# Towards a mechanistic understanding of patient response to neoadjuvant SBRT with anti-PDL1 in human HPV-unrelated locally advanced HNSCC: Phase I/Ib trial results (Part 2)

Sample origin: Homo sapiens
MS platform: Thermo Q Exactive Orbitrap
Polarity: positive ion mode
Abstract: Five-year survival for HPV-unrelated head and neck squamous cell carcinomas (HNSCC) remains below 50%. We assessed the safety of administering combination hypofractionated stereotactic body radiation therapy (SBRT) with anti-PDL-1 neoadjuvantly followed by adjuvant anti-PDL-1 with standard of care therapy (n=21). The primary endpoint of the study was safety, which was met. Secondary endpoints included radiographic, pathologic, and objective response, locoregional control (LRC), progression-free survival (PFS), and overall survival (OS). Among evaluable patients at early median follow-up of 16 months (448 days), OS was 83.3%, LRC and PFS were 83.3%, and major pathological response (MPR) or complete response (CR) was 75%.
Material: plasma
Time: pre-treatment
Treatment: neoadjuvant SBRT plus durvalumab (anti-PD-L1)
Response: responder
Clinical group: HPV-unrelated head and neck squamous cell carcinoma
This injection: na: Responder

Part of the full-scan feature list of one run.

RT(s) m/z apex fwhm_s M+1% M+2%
39 765.836 4.0e5 2 - -
39 368.891 3.2e5 1 - -
39 833.824 3.1e5 2 - -
39 799.830 3.0e5 1 - -
39 287.070 2.4e5 2 - -
39 189.134 2.3e5 2 - -
39 179.090 2.3e5 2 - -
39 263.013 1.7e5 1 - -
39 170.092 1.3e5 3 - -
39 186.912 4.0e5 2 - -
39 504.868 3.6e5 2 - -
39 105.042 2.6e5 3 - -
39 278.893 2.0e5 1 - -
39 188.176 1.8e5 1 - -
39 132.987 1.3e5 3 - -
39 122.924 1.2e5 1 - -
39 193.131 1.2e5 3 - -
39 306.976 1.2e5 2 - -
39 157.083 1.1e5 4 - -
39 239.089 1.1e5 3 - -
39 255.120 8.2e4 2 - -
39 244.870 2.2e5 2 - -
39 280.091 2.1e5 1 - -
40 155.043 3.2e5 2 - -
40 298.052 1.1e5 3 - -
40 112.896 1.0e5 1 - -
40 364.916 4.4e5 1 - -
40 308.954 4.3e5 1 - -
40 366.913 4.3e5 1 - -
40 271.964 3.9e5 1 - -
40 133.061 3.8e5 2 - -
40 224.885 3.6e5 1 - -
40 142.901 3.5e5 1 - -
40 152.032 3.3e5 2 - -
40 220.066 3.2e5 1 - -
40 282.844 3.1e5 1 - -
40 340.803 2.6e5 1 - -
40 250.996 2.6e5 1 - -
40 88.039 1.5e5 2 - -
40 126.022 2.9e5 2 - -
40 246.867 9.5e4 1 - -
40 113.071 9.1e4 2 - -
41 79.042 4.1e5 2 - -
41 105.054 2.3e5 1 - -
41 175.955 1.3e5 2 - -
41 241.031 3.6e5 3 - -
41 276.118 3.0e5 2 - -
41 117.068 2.7e5 1 - -
41 439.142 2.5e5 1 - -
41 179.048 2.2e5 2 - -
41 278.024 2.0e5 2 - -
41 262.997 1.2e5 2 - -
41 101.060 7.5e4 4 - -
41 178.134 4.3e5 1 - -
41 87.093 4.3e5 2 - -
41 148.097 4.2e5 2 - -
41 219.098 4.2e5 1 - -
41 153.139 3.8e5 1 - -
41 438.980 3.4e5 1 - -
41 209.092 2.9e5 1 - -
41 194.117 2.8e5 1 - -
41 121.966 2.5e5 2 - -
41 153.066 2.5e5 1 - -
41 88.112 2.4e5 1 - -
41 142.086 2.2e5 1 - -
41 122.096 2.2e5 1 - -
41 97.076 2.1e5 1 - -
41 202.118 2.0e5 1 - -
41 134.027 1.9e5 1 - -
41 103.050 1.8e5 3 - -
41 127.039 1.1e5 2 - -
41 643.238 1.1e5 3 - -
41 91.054 8.7e4 1 - -
41 183.065 7.9e4 2 - -
42 201.076 4.2e5 1 - -
42 293.097 3.9e5 2 - -
42 750.813 2.9e5 1 - -
42 336.943 2.7e5 2 - -
42 133.099 2.6e5 2 - -
42 181.072 2.4e5 2 - -
42 152.071 2.4e5 1 - -
42 103.955 2.2e5 1 - -
42 125.023 2.0e5 1 - -
42 217.104 1.9e5 3 - -
42 287.979 1.7e5 1 - -
42 96.044 1.6e5 2 - -
42 149.060 1.4e5 1 - -
42 103.054 1.3e5 1 - -
42 172.133 1.0e5 1 - -
42 97.028 9.2e4 2 - -
42 140.011 4.1e5 4 - -
42 290.978 3.7e5 2 - -
42 689.808 3.1e5 2 - -
42 539.868 3.0e5 3 - -
42 289.980 3.0e5 2 - -
42 761.827 2.6e5 2 - -
42 719.819 2.4e5 2 - -
42 195.123 1.9e5 2 - -
42 742.834 1.6e5 1 - -
42 331.006 7.9e4 2 - -
